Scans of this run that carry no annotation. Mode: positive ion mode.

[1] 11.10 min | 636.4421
- 99.0071 67
- 119.0863 91
- 185.0439 129
- 286.1834 45
- 331.1825 104
- 358.2267 45
- 360.2016 43
- 561.4209 50
- 633.4695 50
- 633.5486 60
- 634.4844 80
- 636.4427 1000

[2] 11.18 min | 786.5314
- 123.0919 144
- 124.0866 1000
- 125.0869 217
- 127.1238 24
- 439.1990 26
- 495.2585 33
- 551.3293 35
- 552.3291 24
- 663.4453 49
- 664.4601 32
- 665.4585 24
- 685.4349 20

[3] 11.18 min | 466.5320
- 109.1024 54
- 376.1699 79
- 466.5304 1000

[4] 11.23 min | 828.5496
- 124.0862 140
- 148.0853 76
- 162.9992 37
- 163.0968 61
- 164.1171 89
- 165.0767 37
- 165.1137 377
- 166.0977 1000
- 166.1351 52
- 167.0791 74
- 167.1008 57
- 168.1148 44
- 685.4225 40
- 686.4401 42

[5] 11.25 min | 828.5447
- 124.0868 183
- 126.0726 44
- 148.0862 75
- 162.1017 109
- 163.0980 83
- 164.1166 165
- 165.1135 426
- 166.0966 1000
- 167.0782 125
- 167.0965 95
- 168.1133 94
- 169.1075 55
- 685.4351 92
- 825.5980 41

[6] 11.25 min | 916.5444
- 172.0956 507
- 194.0768 73
- 252.1332 54
- 253.0970 42
- 254.0996 1000
- 255.1028 173
- 256.1100 69
- 553.2654 66
- 685.4329 256
- 686.4343 249
- 885.5010 40
- 886.5084 43
- 914.6828 63
- 916.5424 53

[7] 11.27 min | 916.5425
- 172.0970 372
- 173.0995 89
- 194.0804 49
- 251.1272 50
- 254.1002 1000
- 255.1035 151
- 256.1061 54
- 461.2474 41
- 575.2596 52
- 685.4319 405
- 686.4414 186
- 687.4493 36
- 773.4470 48
- 912.6505 48

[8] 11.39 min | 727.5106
- 641.4719 47
- 685.4343 1000
- 685.5353 28
- 686.4384 560
- 687.4434 170
- 727.5092 68

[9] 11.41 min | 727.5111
- 641.4861 23
- 642.4780 24
- 685.4354 1000
- 686.4393 496
- 687.4410 109
- 727.5124 105

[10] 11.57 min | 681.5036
- 181.1586 1000
- 182.1611 158
- 214.0720 70
- 297.2066 210
- 298.2090 94
- 487.2408 40
- 495.2635 188
- 496.2694 82
- 551.3298 124
- 622.4666 190
- 623.4741 73
- 663.4551 207
- 664.4575 113
- 665.4584 45

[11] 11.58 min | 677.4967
- 181.1584 1000
- 214.0790 86
- 221.1875 171
- 222.1946 79
- 297.2062 284
- 439.1984 116
- 495.2651 219
- 496.2724 109
- 551.3308 135
- 622.4661 164
- 663.4532 518
- 664.4533 121
- 675.4759 87
- 677.4982 170

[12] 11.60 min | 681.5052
- 181.1589 1000
- 182.1605 97
- 214.0731 50
- 297.2068 277
- 412.2334 29
- 439.2024 69
- 495.2665 150
- 496.2709 40
- 551.3344 42
- 622.4667 113
- 623.4742 40
- 663.4534 141
- 664.4581 89
- 681.5012 37

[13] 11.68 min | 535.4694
- 284.2979 60
- 533.4456 50
- 535.4687 1000

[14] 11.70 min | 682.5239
- 153.1266 373
- 181.1580 183
- 405.2998 574
- 406.3055 247
- 437.3250 1000
- 438.3280 139
- 439.1992 508
- 439.3245 145
- 495.2625 727
- 496.2702 223
- 551.3281 241
- 607.3896 132
- 663.4500 850
- 664.4576 437

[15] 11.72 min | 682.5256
- 153.1270 363
- 154.1306 160
- 161.1316 155
- 181.1580 138
- 405.3010 745
- 406.3046 130
- 437.3269 1000
- 438.3307 319
- 439.2010 221
- 440.2072 188
- 495.2664 562
- 496.2698 176
- 663.4554 662
- 664.4554 399

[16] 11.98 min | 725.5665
- 607.3837 28
- 685.4348 1000
- 686.4360 299
- 687.4409 106
- 703.4352 28
- 722.5053 39

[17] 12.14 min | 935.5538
- 448.2275 93
- 465.2281 87
- 477.2656 67
- 503.2431 226
- 504.2493 142
- 534.2620 319
- 535.2617 138
- 551.2573 116
- 552.2329 120
- 579.2592 479
- 580.2640 160
- 638.2757 91
- 667.2772 72
- 935.5516 1000

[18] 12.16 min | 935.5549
- 465.2268 120
- 493.2211 96
- 503.2455 315
- 504.2522 237
- 505.2539 97
- 534.2628 360
- 535.2667 229
- 551.2302 110
- 551.2659 99
- 552.2348 116
- 579.2613 415
- 580.2635 224
- 638.2723 111
- 935.5540 1000

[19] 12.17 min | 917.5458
- 531.2408 268
- 532.2393 274
- 549.2552 170
- 559.2366 209
- 565.2451 142
- 579.2570 175
- 591.2596 880
- 592.2602 337
- 593.2729 141
- 608.2582 240
- 609.2737 513
- 610.2724 188
- 639.2775 151
- 917.5443 1000

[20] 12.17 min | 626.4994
- 153.1266 192
- 154.1290 62
- 181.1545 47
- 227.1666 70
- 381.2985 1000
- 382.3043 297
- 405.3064 70
- 407.3162 109
- 408.3127 79
- 437.3155 54
- 609.4776 69

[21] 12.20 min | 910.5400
- 174.0884 67
- 203.1066 79
- 225.0647 67
- 244.1359 59
- 268.0830 52
- 270.1445 57
- 272.1259 442
- 334.1102 78
- 481.1676 1000
- 482.1703 249
- 483.1627 324
- 485.1608 70
- 577.2769 55
- 907.6196 59

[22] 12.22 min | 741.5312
- 655.4927 201
- 656.4953 42
- 657.4969 69
- 738.6964 43
- 739.5460 45
- 739.6949 56
- 741.5290 1000

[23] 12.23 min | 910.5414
- 174.0911 124
- 253.0872 66
- 272.1261 355
- 273.1300 86
- 334.1095 127
- 404.1581 67
- 429.3697 61
- 459.1814 78
- 460.1719 96
- 481.1682 1000
- 482.1727 309
- 483.1640 281
- 484.1702 71
- 485.1685 71

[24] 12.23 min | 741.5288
- 251.1656 21
- 298.1893 29
- 569.4612 37
- 570.4600 58
- 655.4907 254
- 656.4937 114
- 657.4987 24
- 658.4962 21
- 739.5410 45
- 741.5290 1000

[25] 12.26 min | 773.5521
- 161.1350 96
- 251.1656 180
- 299.2167 87
- 517.3489 196
- 518.3445 154
- 519.3536 60
- 545.3795 416
- 546.3816 202
- 617.4451 55
- 771.6114 99
- 773.5474 1000

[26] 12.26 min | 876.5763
- 174.0890 82
- 188.1054 41
- 191.1055 56
- 219.1000 61
- 244.1315 39
- 270.1477 59
- 272.1258 423
- 273.1304 45
- 334.1077 92
- 335.1109 36
- 354.2058 42
- 447.2039 1000
- 448.2076 245
- 449.2034 77

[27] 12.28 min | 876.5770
- 175.0950 28
- 191.1027 27
- 203.1008 26
- 219.0995 48
- 244.1302 64
- 250.0871 28
- 270.1446 25
- 272.1265 327
- 273.1300 49
- 334.1075 101
- 370.1956 37
- 447.2051 1000
- 448.2086 235
- 449.2057 61

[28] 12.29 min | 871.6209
- 165.0893 50
- 174.0893 86
- 191.1059 65
- 270.1418 71
- 272.1253 337
- 280.1928 61
- 334.1084 82
- 370.1973 47
- 424.2144 502
- 425.2167 127
- 426.2188 93
- 429.3705 215
- 430.3763 154
- 447.2041 1000

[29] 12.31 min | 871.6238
- 161.0958 59
- 165.0912 82
- 191.1051 79
- 244.1287 74
- 270.1481 88
- 272.1256 374
- 280.1880 60
- 334.1073 106
- 424.2161 565
- 425.2201 202
- 426.2228 71
- 429.3723 178
- 430.3762 162
- 447.2058 1000

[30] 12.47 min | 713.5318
- 309.2779 39
- 310.2827 48
- 311.2842 29
- 713.5306 1000

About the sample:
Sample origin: Cyanobacteria
Acquired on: maXis
Title: Cyanobacteria Plate 32 33 34
Tags: cyanobacterial extracts
